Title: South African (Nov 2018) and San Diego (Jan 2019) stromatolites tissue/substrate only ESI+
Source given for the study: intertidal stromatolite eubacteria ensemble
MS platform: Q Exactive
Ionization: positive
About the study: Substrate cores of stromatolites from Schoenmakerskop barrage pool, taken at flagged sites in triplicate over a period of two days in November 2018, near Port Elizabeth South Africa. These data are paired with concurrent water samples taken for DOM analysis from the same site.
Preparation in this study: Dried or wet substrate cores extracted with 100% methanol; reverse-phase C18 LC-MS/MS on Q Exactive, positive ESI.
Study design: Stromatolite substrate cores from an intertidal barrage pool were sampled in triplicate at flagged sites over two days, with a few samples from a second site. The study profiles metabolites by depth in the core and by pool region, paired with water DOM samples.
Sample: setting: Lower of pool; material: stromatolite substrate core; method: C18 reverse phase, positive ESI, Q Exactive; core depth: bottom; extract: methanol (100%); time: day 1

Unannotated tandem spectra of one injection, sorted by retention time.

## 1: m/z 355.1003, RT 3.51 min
332.0831	2
314.0742	4
309.0681	34
291.0576	100
273.0465	6
229.1115	10
227.0955	6
211.1007	62
209.0852	7
193.0900	10
172.9429	1
156.9474	1
138.9374	2
120.9269	1

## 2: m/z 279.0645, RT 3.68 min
279.0641	100
147.9069	4
142.9385	67
90.9766	4
80.9481	19
75.9575	4

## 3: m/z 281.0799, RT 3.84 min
281.0797	100
268.9480	6
234.9609	9
223.7740	6
142.9387	100
82.9449	11

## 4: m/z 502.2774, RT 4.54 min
502.2783	5
458.2868	100
415.2089	2
399.2137	19
308.1509	1
231.0246	3
217.0703	6
215.0308	3
213.0147	9
186.1058	2
185.0981	16
184.0907	4
161.0201	12
159.0046	34
157.9966	2
129.0481	3
127.0325	11
126.0248	6
125.0168	12
105.0534	1
105.0005	2
102.8904	1
97.1012	1
97.0488	1

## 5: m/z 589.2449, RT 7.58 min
589.2449	100
530.2274	4
529.2271	11
513.2277	4
501.2278	3
485.2286	12
457.2414	3
389.6730	2
356.9494	2
326.4023	2
313.0959	3
305.7673	3
296.9652	2
244.2714	2
83.1115	2

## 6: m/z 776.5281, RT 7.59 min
776.5176	18
702.4966	5
689.4600	100
582.4108	3
461.2504	10
349.1993	23
336.7328	3
320.3612	3
215.9570	3
184.0735	5
113.0600	3

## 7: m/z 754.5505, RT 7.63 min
754.5468	100
722.5218	72
512.3241	13
506.2284	7
446.3471	57
428.3345	27
382.6703	7
354.0237	6
236.1493	99
189.8014	5
187.0573	9
144.1018	14
117.1353	5
115.8695	5
99.9006	7
85.0548	6

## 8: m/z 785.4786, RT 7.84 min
785.4785	100
728.6241	6
577.7047	5
507.2516	6
493.2788	15
491.2624	17
378.8583	6
316.1223	5
314.9633	5
235.1773	5
184.0737	8
81.0701	5

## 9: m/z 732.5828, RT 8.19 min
658.5381	16
645.5049	100
544.8049	4
453.9169	4
391.2814	8
389.2662	4
204.0632	4
184.0736	19
114.8646	3
113.0600	7
109.0792	4
85.0285	4

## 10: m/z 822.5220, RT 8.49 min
822.5235	18
765.4691	47
747.4598	14
685.5010	9
667.4907	100
649.4793	15
639.4342	6
445.7605	6
409.3648	5
347.2196	11
335.0114	6
329.2133	7
184.0738	9
150.1437	6
146.9822	7
140.9469	5
120.9665	8
106.9088	5
86.0965	9

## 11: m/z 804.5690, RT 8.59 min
804.5604	16
786.5901	28
745.4890	4
730.5214	9
717.4915	100
704.4850	4
652.7064	3
565.5024	3
557.9434	3
524.3580	7
506.3522	4
498.3784	4
461.2512	11
404.1372	3
349.1988	21
345.0977	3
245.2684	3
236.1490	20
144.1016	6
142.1220	3
113.0598	3
85.0288	3

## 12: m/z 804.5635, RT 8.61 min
804.5636	20
786.5951	14
730.5175	8
717.4908	100
595.9197	3
524.3575	5
498.3770	3
474.2813	4
461.2524	14
434.1813	3
349.1981	27
236.1497	14
142.1227	5
113.0594	4
85.0282	3

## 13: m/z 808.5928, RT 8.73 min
808.5939	100
776.5712	46
749.5005	8
717.8436	7
710.7162	7
625.5118	19
512.3206	13
500.3956	47
482.3847	25
236.1494	93
184.0734	32
146.9820	38
144.1018	17
126.0007	5
124.9995	7
124.9831	5
86.0965	14

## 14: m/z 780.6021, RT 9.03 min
762.5883	100
755.9351	3
553.0879	3
532.1827	3
524.3588	30
520.5118	3
506.3463	14
494.7552	3
474.3791	13
456.3642	6
389.1263	3
303.0702	3
289.2160	4
236.1492	88
162.1123	4
144.1020	9
84.0808	3
81.0701	3

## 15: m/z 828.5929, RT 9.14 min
828.5944	13
769.5208	4
741.5271	100
725.5301	3
713.5339	1
685.5005	3
587.4301	7
461.2830	2
459.2730	5
347.2194	42
319.2251	3
249.1457	1
184.0732	10
113.0597	4
95.0855	1
86.0967	1
85.0285	4

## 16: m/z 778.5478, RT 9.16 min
778.5464	16
567.4476	2
520.3610	3
421.2625	2
414.7105	2
335.2580	5
307.2266	5
236.1497	10
184.0732	100
144.1017	2
124.9995	6
121.1013	2
119.0855	3
102.0102	2
95.0857	3
93.0699	2
91.0535	2
86.0964	14
79.0542	2

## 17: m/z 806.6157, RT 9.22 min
806.6263	3
788.6029	100
524.3576	27
506.3466	12
500.3943	23
482.3838	14
335.2586	2
289.2165	5
285.2427	4
261.2211	2
236.1492	95
218.1388	1
200.1278	2
191.1430	2
184.0727	2
165.1270	3
162.1125	4
144.1018	14
130.0861	1
113.0597	2
109.1011	2
107.0852	1
97.1010	1
95.0856	3
93.0700	1
85.0284	2
84.0808	2
81.0701	2

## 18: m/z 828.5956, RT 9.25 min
828.5944	19
769.5208	5
753.9885	1
741.5272	100
725.5345	2
685.5043	2
670.5074	1
633.3401	1
587.5170	2
587.4362	6
459.2713	8
419.3143	2
417.2970	1
347.2194	28
347.1783	1
319.2255	2
184.0731	12
146.9182	1
113.0595	3
86.0967	2
85.0286	3

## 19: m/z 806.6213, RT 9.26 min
806.6295	3
788.6028	100
545.4568	4
524.3577	21
506.3461	10
500.3945	29
482.3842	16
335.2578	8
289.2156	5
285.2420	14
261.2208	6
236.1492	88
211.2056	2
200.1280	2
191.1434	2
184.0727	2
165.1273	2
162.1124	4
144.1019	15
135.1165	2
121.1010	2
113.0596	2
109.1013	4
97.1011	2
95.0856	7
93.0696	2
85.0285	2
81.0699	4

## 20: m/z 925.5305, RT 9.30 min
699.6427	4
652.4220	5
629.2246	71
569.2018	8
556.1956	100
497.1828	13
448.7884	5
386.9666	5
91.8687	6

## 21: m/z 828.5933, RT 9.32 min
828.6034	25
769.5172	7
755.4147	4
741.5266	100
725.5248	6
587.4226	7
480.2298	4
417.3010	5
395.7840	3
347.2195	18
329.2091	7
264.0112	4
184.0732	93
125.0000	9
86.0966	14
85.0285	4

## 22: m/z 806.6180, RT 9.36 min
788.6027	100
524.3579	32
506.3481	13
500.3945	14
482.3843	9
462.3588	1
438.3968	1
335.2581	3
289.2154	5
285.2427	4
261.2210	2
236.1493	84
200.1273	1
191.1422	2
184.0730	2
165.1275	3
162.1126	3
144.1019	13
135.1176	1
130.0864	1
113.0599	2
109.1010	1
107.0858	1
105.0699	1
95.0858	2
91.0542	1
84.0808	1
81.0701	3

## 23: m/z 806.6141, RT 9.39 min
788.6032	100
524.3585	31
506.3472	12
500.3947	18
482.3849	10
437.5163	1
313.2740	2
289.2167	4
261.2213	1
236.1493	78
200.1280	2
191.1424	2
184.0739	3
165.1278	2
162.1125	4
144.1019	16
113.0600	2
95.0855	1
84.0810	2
81.0702	2

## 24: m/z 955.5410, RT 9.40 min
778.1131	2
750.6760	2
677.2451	16
645.3260	2
645.2192	39
627.2086	78
609.1974	6
595.1857	3
583.2183	2
577.1669	3
573.2023	3
572.1898	47
567.1892	2
556.1843	2
555.1876	100
554.1812	2
551.1932	5
550.1847	3
531.1801	2
523.1593	45
513.1764	65
498.1588	2
204.0872	4
186.0764	3
144.0657	3
138.0552	2
126.0549	3
104.0120	2

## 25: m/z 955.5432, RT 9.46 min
881.8184	3
772.6630	3
771.2241	4
677.2450	32
645.2205	67
627.2092	100
609.1984	14
595.1815	7
583.2269	4
577.1672	4
573.2008	5
572.1906	79
568.2045	4
567.1913	8
555.1876	98
551.1907	11
550.1865	5
523.1644	35
522.1913	3
521.1660	3
513.1769	77
273.9692	3
166.8932	3
109.9480	3
103.9851	3

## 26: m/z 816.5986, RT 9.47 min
816.6048	35
757.5219	15
740.8028	6
736.2130	7
729.5259	100
711.5168	24
666.8967	6
593.7831	6
493.5638	8
397.6586	5
371.2548	8
313.2743	22
277.1329	7
184.0735	24
118.9636	6
85.0284	8

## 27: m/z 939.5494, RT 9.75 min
661.2491	5
629.2245	65
597.2054	2
587.2127	1
574.2017	1
569.2034	6
557.2037	1
556.1953	100
524.1719	2
515.1927	1
497.1819	17
496.1725	2

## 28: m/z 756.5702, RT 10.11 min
756.5763	100
285.2420	7
236.1494	16
144.1024	5
100.1120	10
95.0858	5

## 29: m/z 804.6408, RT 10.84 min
804.6384	100
757.9262	5
754.5865	6
618.9736	5
566.4124	10
511.1634	6
474.3777	42
456.3680	20
437.8605	5
414.3436	6
350.0645	5
331.2628	16
236.1492	97
152.1224	4
144.1023	11
136.1038	5
104.0377	5
97.9397	5

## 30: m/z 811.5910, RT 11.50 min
811.5900	100
723.5364	28
583.2487	12
555.2194	8
329.0257	4
233.8022	3
107.1439	2

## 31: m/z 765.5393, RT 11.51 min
765.5374	100
707.4404	5
511.3240	8
509.3074	6
501.3949	7
497.3081	12
495.2914	7
254.0726	4
236.1490	11
155.0692	3
144.1021	4
140.1603	3
99.0982	4
91.0389	6
90.9883	4
81.0700	4

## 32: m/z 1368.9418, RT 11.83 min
958.3710	2
905.5314	2
663.4531	70
607.3911	50
605.2253	2
551.3286	50
495.2657	100
490.8560	2
439.2035	45
383.1413	17
374.2215	2
327.0775	3
294.2429	2
281.8023	2

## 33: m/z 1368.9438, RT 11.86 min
1222.4319	4
855.8052	4
663.4535	88
607.3923	52
585.2736	3
551.3290	56
495.2657	100
439.2039	44
383.1415	20
327.0786	5
277.7207	3
220.2754	3
195.8817	3
163.8926	3
161.9246	3
149.1659	3

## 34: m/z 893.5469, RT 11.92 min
893.5437	5
615.2426	39
614.2379	13
555.2223	7
539.2418	100
510.1992	4
482.1903	16
481.1894	12
320.9422	3
91.8633	4

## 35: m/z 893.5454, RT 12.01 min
893.5548	7
615.2408	49
614.2371	20
583.2137	3
582.2131	1
570.2574	1
556.2251	2
555.2212	5
554.2105	2
540.1965	1
539.2415	100
538.2324	2
524.2153	1
514.2187	1
510.2013	4
482.1896	19
481.1878	12

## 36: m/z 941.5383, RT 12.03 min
941.5373	11
881.5153	14
859.5328	11
771.0387	4
663.2385	7
631.2164	12
603.2129	5
581.2395	35
559.2302	18
527.2051	100
212.9033	4
166.0120	4
146.8662	4
78.9447	4

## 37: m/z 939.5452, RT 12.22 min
939.5544	2
880.5280	5
661.2456	7
660.2404	3
629.2263	36
628.2169	3
602.2324	100
601.2293	57
587.2078	2
586.2110	2
574.2433	11
570.2192	2
569.2083	1
567.2368	2
556.1893	18
555.1873	11
553.2173	4
543.2230	8
528.1965	4
527.1923	2
526.2162	24
525.2141	22
523.1930	2
514.1769	10
513.1783	9
470.1898	4
469.1878	5
374.9262	2

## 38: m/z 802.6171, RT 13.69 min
802.6184	56
799.1355	5
740.6175	13
715.5524	25
681.5430	100
681.4296	8
636.1473	6
417.2999	27
140.0681	73
79.8710	4

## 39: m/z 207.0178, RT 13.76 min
190.0974	2
189.1131	2
184.0015	12
166.0974	1
165.9910	8
165.1136	4
156.9906	4
149.0713	1
148.0868	2
142.9746	2
138.9803	2
133.9746	21
124.0870	1
116.9719	6
115.9641	100
